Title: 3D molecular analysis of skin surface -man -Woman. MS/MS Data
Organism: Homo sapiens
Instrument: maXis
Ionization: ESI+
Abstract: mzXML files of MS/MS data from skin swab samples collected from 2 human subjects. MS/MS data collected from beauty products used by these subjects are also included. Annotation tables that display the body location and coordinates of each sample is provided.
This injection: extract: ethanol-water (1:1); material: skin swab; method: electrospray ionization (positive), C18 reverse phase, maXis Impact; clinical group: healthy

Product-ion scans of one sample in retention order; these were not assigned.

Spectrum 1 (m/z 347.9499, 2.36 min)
110.040 = 35%
123.047 = 33%
132.116 = 42%
140.108 = 30%
185.080 = 100%
186.089 = 44%
186.885 = 31%
188.128 = 33%
205.061 = 29%
207.006 = 32%
214.110 = 29%
215.051 = 28%
215.104 = 39%
225.091 = 44%
248.079 = 28%
253.094 = 33%
256.311 = 33%
259.296 = 28%
280.004 = 31%
293.002 = 43%
303.030 = 35%
311.130 = 69%
312.146 = 32%
313.139 = 28%
328.202 = 32%
332.081 = 37%
333.290 = 30%
346.218 = 33%

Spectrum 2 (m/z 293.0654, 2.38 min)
87.987 = 15%
98.984 = 15%
102.095 = 19%
123.047 = 12%
135.120 = 7%
139.039 = 38%
157.207 = 21%
160.134 = 100%
161.138 = 35%
177.052 = 12%
179.068 = 19%
185.064 = 20%
191.002 = 17%
191.065 = 16%
200.887 = 11%
226.018 = 15%
234.933 = 15%
236.972 = 8%
237.088 = 18%
251.119 = 14%
252.967 = 7%
273.214 = 19%
274.233 = 15%

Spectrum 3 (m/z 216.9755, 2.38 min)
128.077 = 78%
139.074 = 84%
143.831 = 67%
174.911 = 100%
174.988 = 76%
175.080 = 73%
178.084 = 97%
193.975 = 49%
199.896 = 54%
201.144 = 17%
215.118 = 56%

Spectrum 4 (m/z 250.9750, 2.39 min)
97.030 = 44%
108.086 = 100%
108.102 = 80%
143.142 = 77%
143.979 = 59%
164.989 = 56%
172.964 = 61%
191.786 = 87%
206.094 = 54%
210.021 = 60%
212.007 = 51%
216.935 = 49%
220.942 = 64%
232.068 = 47%
248.985 = 67%
249.120 = 60%
249.146 = 43%

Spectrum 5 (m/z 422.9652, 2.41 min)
116.076 = 66%
163.958 = 95%
167.105 = 68%
180.081 = 100%
237.015 = 54%
249.102 = 78%
249.982 = 29%
266.865 = 56%
268.199 = 42%
291.081 = 68%
297.121 = 66%
313.198 = 71%
314.909 = 75%
317.099 = 53%
337.178 = 41%
337.909 = 47%
339.205 = 56%
367.118 = 54%
380.219 = 41%
381.222 = 51%
398.221 = 86%
398.248 = 53%
398.447 = 54%
400.230 = 54%
402.154 = 68%
404.148 = 46%
415.221 = 97%
420.175 = 63%

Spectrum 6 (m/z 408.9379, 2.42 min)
79.928 = 82%
106.076 = 74%
137.112 = 61%
153.093 = 81%
231.000 = 64%
241.070 = 48%
242.017 = 63%
250.117 = 61%
269.021 = 69%
278.152 = 56%
279.102 = 66%
292.931 = 74%
304.973 = 48%
309.070 = 47%
310.072 = 87%
318.919 = 58%
320.970 = 79%
321.087 = 85%
338.165 = 55%
339.221 = 61%
348.137 = 53%
349.018 = 50%
361.122 = 73%
361.167 = 100%
363.080 = 55%
380.092 = 66%
400.185 = 77%
406.187 = 66%

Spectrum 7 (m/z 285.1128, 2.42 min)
92.915 = 46%
97.071 = 54%
100.938 = 54%
109.102 = 43%
128.994 = 100%
131.106 = 59%
132.104 = 83%
133.094 = 50%
178.180 = 84%
193.084 = 60%
193.999 = 59%
197.112 = 77%
207.147 = 57%
211.101 = 57%
213.191 = 61%
226.952 = 56%
236.993 = 60%
243.018 = 67%
245.004 = 67%
247.233 = 57%
253.119 = 87%
260.994 = 56%
265.252 = 47%
267.164 = 79%
267.327 = 63%
268.170 = 74%
283.114 = 100%
283.160 = 67%

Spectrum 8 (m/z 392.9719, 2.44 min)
105.941 = 53%
123.040 = 63%
130.040 = 38%
149.023 = 100%
157.068 = 50%
167.038 = 35%
184.948 = 49%
197.112 = 42%
201.043 = 31%
227.198 = 41%
243.123 = 31%
255.112 = 56%
257.984 = 46%
264.067 = 58%
278.953 = 42%
291.176 = 60%
299.070 = 41%
303.117 = 22%
333.839 = 62%
340.960 = 62%
352.196 = 42%
359.758 = 63%
369.249 = 60%
385.055 = 59%
391.152 = 56%

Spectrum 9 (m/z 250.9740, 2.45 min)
112.013 = 78%
129.956 = 74%
132.061 = 100%
132.143 = 22%
160.138 = 55%
178.079 = 59%
178.852 = 45%
187.983 = 90%
189.977 = 76%
193.048 = 69%
193.090 = 55%
207.104 = 78%
212.883 = 17%
218.894 = 76%
234.982 = 72%
235.092 = 59%
249.036 = 69%
249.105 = 84%

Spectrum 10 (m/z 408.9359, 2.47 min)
145.901 = 55%
223.000 = 76%
228.057 = 67%
231.045 = 88%
232.078 = 88%
241.144 = 88%
258.237 = 67%
265.119 = 59%
268.082 = 57%
276.154 = 49%
280.917 = 61%
282.300 = 47%
286.034 = 100%
298.093 = 78%
299.071 = 55%
307.250 = 61%
309.834 = 43%
319.097 = 98%
341.241 = 94%
343.091 = 71%
361.088 = 69%
363.178 = 69%
366.048 = 55%
369.984 = 86%
370.209 = 75%
389.241 = 67%
393.067 = 49%
399.011 = 100%

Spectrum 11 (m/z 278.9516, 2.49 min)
120.085 = 81%
123.907 = 64%
131.015 = 100%
141.978 = 64%
145.058 = 63%
145.900 = 47%
152.045 = 64%
160.904 = 61%
178.991 = 54%
185.048 = 80%
189.049 = 78%
195.915 = 56%
197.973 = 78%
198.960 = 66%
219.095 = 68%
219.180 = 53%
220.945 = 73%
221.040 = 56%
225.025 = 75%
236.859 = 76%
237.113 = 41%
239.882 = 49%
241.085 = 71%
261.183 = 75%
264.986 = 32%
268.167 = 39%
269.077 = 64%
277.117 = 53%

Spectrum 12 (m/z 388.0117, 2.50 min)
96.093 = 16%
120.083 = 25%
121.101 = 26%
123.086 = 21%
132.965 = 23%
134.085 = 20%
147.119 = 27%
149.100 = 27%
163.062 = 30%
177.121 = 54%
207.061 = 32%
207.138 = 100%
208.142 = 22%
219.139 = 16%
235.027 = 21%
240.002 = 32%
248.944 = 23%
266.182 = 18%
280.130 = 22%
309.140 = 37%
313.089 = 36%
338.147 = 22%
341.121 = 27%
369.222 = 25%
371.224 = 21%
372.184 = 16%
372.234 = 20%
385.293 = 21%

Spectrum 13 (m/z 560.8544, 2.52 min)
112.091 = 70%
130.040 = 49%
237.168 = 76%
247.023 = 38%
248.919 = 98%
250.883 = 83%
251.744 = 10%
258.889 = 44%
317.074 = 59%
335.134 = 49%
340.265 = 24%
349.166 = 44%
411.079 = 70%
448.848 = 19%
456.210 = 8%
463.996 = 43%
468.194 = 44%
503.482 = 24%
516.153 = 100%

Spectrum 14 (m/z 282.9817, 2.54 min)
103.078 = 61%
121.101 = 60%
125.109 = 66%
137.093 = 73%
138.818 = 60%
163.943 = 27%
164.198 = 37%
175.151 = 63%
211.109 = 73%
217.131 = 72%
218.886 = 63%
245.229 = 57%
251.091 = 93%
253.268 = 42%
265.140 = 73%
280.137 = 69%
281.136 = 100%

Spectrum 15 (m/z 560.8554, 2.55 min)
97.098 = 100%
191.993 = 90%
211.080 = 76%
259.071 = 61%
293.152 = 82%
307.111 = 49%
327.985 = 41%
351.229 = 96%
352.174 = 10%
393.083 = 47%
404.832 = 98%
419.677 = 49%
447.205 = 57%
469.439 = 76%
471.066 = 65%
472.073 = 100%
476.681 = 61%
481.149 = 71%
503.991 = 74%
545.672 = 71%
559.175 = 69%

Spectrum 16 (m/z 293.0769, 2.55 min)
117.079 = 14%
127.104 = 20%
142.108 = 13%
142.126 = 29%
158.130 = 24%
160.135 = 100%
161.142 = 20%
188.972 = 31%
204.073 = 23%
221.014 = 19%
223.006 = 25%
226.886 = 32%
229.101 = 30%
235.092 = 21%
249.033 = 20%
273.221 = 19%
274.233 = 23%
277.134 = 31%

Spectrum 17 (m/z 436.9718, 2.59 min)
75.048 = 41%
121.961 = 84%
123.069 = 49%
206.034 = 54%
215.075 = 66%
218.900 = 39%
219.080 = 74%
231.060 = 64%
237.006 = 54%
261.094 = 25%
283.146 = 69%
296.066 = 41%
305.130 = 54%
309.099 = 100%
331.125 = 66%
333.138 = 48%
341.184 = 38%
342.910 = 51%
352.129 = 69%
353.673 = 69%
382.047 = 38%
389.124 = 49%
421.257 = 54%
421.351 = 72%
423.703 = 56%
427.212 = 75%
431.675 = 49%
434.773 = 77%

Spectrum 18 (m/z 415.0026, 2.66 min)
133.087 = 100%
143.087 = 52%
171.924 = 60%
176.098 = 48%
189.098 = 65%
200.913 = 50%
207.998 = 39%
210.119 = 38%
221.135 = 48%
231.075 = 45%
257.125 = 65%
265.164 = 44%
283.156 = 57%
304.327 = 41%
309.018 = 69%
317.212 = 41%
324.072 = 50%
325.320 = 51%
329.775 = 41%
369.142 = 57%
371.118 = 71%
386.087 = 46%
388.280 = 40%
391.112 = 38%
399.186 = 44%
399.290 = 49%
413.264 = 52%
413.337 = 39%

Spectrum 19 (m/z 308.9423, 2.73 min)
92.118 = 62%
97.032 = 20%
121.009 = 85%
127.077 = 89%
191.114 = 95%
193.040 = 75%
213.060 = 100%
218.997 = 51%
237.027 = 84%
247.139 = 76%
248.138 = 78%
249.108 = 78%
251.018 = 76%
264.047 = 80%
278.122 = 80%
289.142 = 71%
291.104 = 62%
302.213 = 85%
306.222 = 49%
307.128 = 65%
307.158 = 71%

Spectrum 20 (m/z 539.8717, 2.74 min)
143.002 = 88%
147.047 = 52%
151.036 = 77%
160.990 = 79%
181.049 = 68%
197.078 = 57%
223.895 = 93%
226.931 = 70%
227.165 = 62%
229.933 = 61%
233.076 = 77%
236.953 = 73%
237.030 = 82%
249.897 = 57%
253.078 = 71%
253.141 = 68%
309.144 = 75%
319.111 = 54%
378.128 = 77%
391.128 = 73%
400.822 = 66%
427.315 = 95%
450.278 = 84%
466.163 = 100%
480.479 = 70%
498.488 = 93%
526.312 = 68%
536.354 = 66%

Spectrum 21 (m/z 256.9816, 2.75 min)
139.111 = 80%
141.012 = 93%
143.953 = 100%
168.944 = 74%
196.062 = 91%
202.079 = 72%
204.042 = 59%
209.943 = 72%
217.058 = 89%
229.147 = 11%

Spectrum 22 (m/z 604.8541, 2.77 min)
135.053 = 85%
140.047 = 90%
145.070 = 65%
161.091 = 75%
225.112 = 90%
248.954 = 75%
249.117 = 100%
250.122 = 87%
268.123 = 80%
275.094 = 68%
287.975 = 68%
304.976 = 65%
305.143 = 83%
311.110 = 80%
313.033 = 72%
313.145 = 72%
317.141 = 73%
323.156 = 67%
351.087 = 80%
359.112 = 65%
397.141 = 75%
411.906 = 67%
423.088 = 70%
468.551 = 77%
544.059 = 65%
585.049 = 68%
602.716 = 73%
603.203 = 75%

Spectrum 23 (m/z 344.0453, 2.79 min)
115.881 = 43%
127.039 = 34%
132.102 = 31%
137.931 = 49%
155.084 = 32%
179.044 = 50%
181.055 = 36%
185.169 = 42%
201.096 = 35%
202.088 = 36%
213.164 = 100%
214.166 = 58%
215.083 = 34%
225.085 = 48%
226.047 = 31%
232.089 = 36%
236.121 = 43%
255.073 = 35%
256.008 = 41%
273.089 = 36%
281.037 = 32%
305.091 = 44%
307.191 = 37%
309.117 = 41%
323.184 = 48%
325.090 = 39%
329.197 = 33%
342.223 = 33%

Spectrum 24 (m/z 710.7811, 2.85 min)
256.171 = 74%
276.978 = 60%
289.870 = 74%
317.099 = 72%
318.994 = 65%
323.152 = 69%
325.187 = 53%
331.197 = 57%
337.152 = 54%
351.061 = 56%
369.103 = 56%
377.141 = 54%
378.937 = 74%
415.979 = 74%
422.037 = 49%
446.158 = 51%
457.103 = 62%
469.055 = 53%
469.141 = 57%
473.085 = 68%
549.154 = 71%
589.172 = 56%
606.283 = 69%
618.858 = 51%
627.208 = 60%
650.659 = 62%
692.311 = 62%
709.084 = 100%

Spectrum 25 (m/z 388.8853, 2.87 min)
123.111 = 74%
149.025 = 86%
185.118 = 40%
201.054 = 86%
202.094 = 84%
223.119 = 84%
275.077 = 46%
306.111 = 34%
329.103 = 100%
358.189 = 88%
387.045 = 28%
387.100 = 66%
387.139 = 74%

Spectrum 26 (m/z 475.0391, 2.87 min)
158.984 = 62%
164.879 = 84%
166.855 = 82%
169.058 = 82%
175.038 = 100%
190.807 = 10%
219.994 = 70%
225.052 = 26%
229.122 = 68%
258.225 = 10%
288.881 = 44%
302.286 = 38%
310.163 = 60%
323.220 = 68%
327.085 = 74%
344.160 = 48%
346.950 = 70%
350.886 = 52%
361.243 = 50%
377.006 = 82%
413.256 = 50%
414.268 = 70%
415.030 = 84%
457.307 = 80%
457.410 = 22%
473.289 = 56%

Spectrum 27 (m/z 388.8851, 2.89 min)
149.023 = 67%
162.068 = 94%
177.103 = 100%
240.064 = 67%
245.044 = 83%
261.154 = 70%
285.956 = 91%
297.111 = 100%
305.077 = 50%
305.102 = 59%
318.077 = 81%
350.141 = 67%
352.166 = 63%
369.084 = 63%
370.265 = 56%
371.225 = 68%
386.114 = 74%
386.212 = 85%

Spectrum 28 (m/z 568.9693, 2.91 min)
151.068 = 77%
161.063 = 100%
200.093 = 75%
203.071 = 71%
220.074 = 79%
223.051 = 73%
239.072 = 98%
239.919 = 77%
249.111 = 61%
251.131 = 75%
267.161 = 77%
324.158 = 59%
331.175 = 68%
342.103 = 61%
352.095 = 89%
369.134 = 61%
371.892 = 77%
373.163 = 68%
406.074 = 98%
412.023 = 73%
431.033 = 95%
433.015 = 70%
434.042 = 61%
438.914 = 86%
457.014 = 100%
483.662 = 61%
533.173 = 75%
565.371 = 82%

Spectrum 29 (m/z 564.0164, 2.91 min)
131.015 = 49%
133.092 = 51%
135.004 = 56%
162.930 = 73%
167.074 = 52%
173.087 = 48%
183.055 = 49%
221.126 = 62%
221.967 = 49%
250.983 = 66%
279.764 = 55%
296.151 = 48%
307.173 = 50%
323.144 = 46%
371.228 = 54%
395.058 = 45%
397.244 = 52%
404.152 = 49%
438.065 = 52%
456.482 = 57%
476.129 = 65%
495.245 = 52%
501.091 = 49%
523.877 = 55%
525.618 = 45%
548.341 = 100%
549.322 = 48%
561.233 = 46%

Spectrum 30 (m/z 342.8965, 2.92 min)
122.038 = 28%
137.058 = 23%
142.028 = 28%
179.121 = 11%
181.052 = 100%
182.049 = 30%
182.802 = 23%
183.179 = 13%
186.037 = 23%
188.084 = 21%
199.061 = 26%
205.089 = 28%
211.103 = 26%
235.055 = 32%
238.036 = 13%
252.041 = 11%
261.061 = 25%
265.071 = 32%
279.105 = 28%
281.064 = 18%
287.115 = 30%
296.100 = 32%
325.096 = 34%
326.095 = 19%
327.081 = 21%
341.070 = 25%
341.186 = 26%
341.264 = 15%
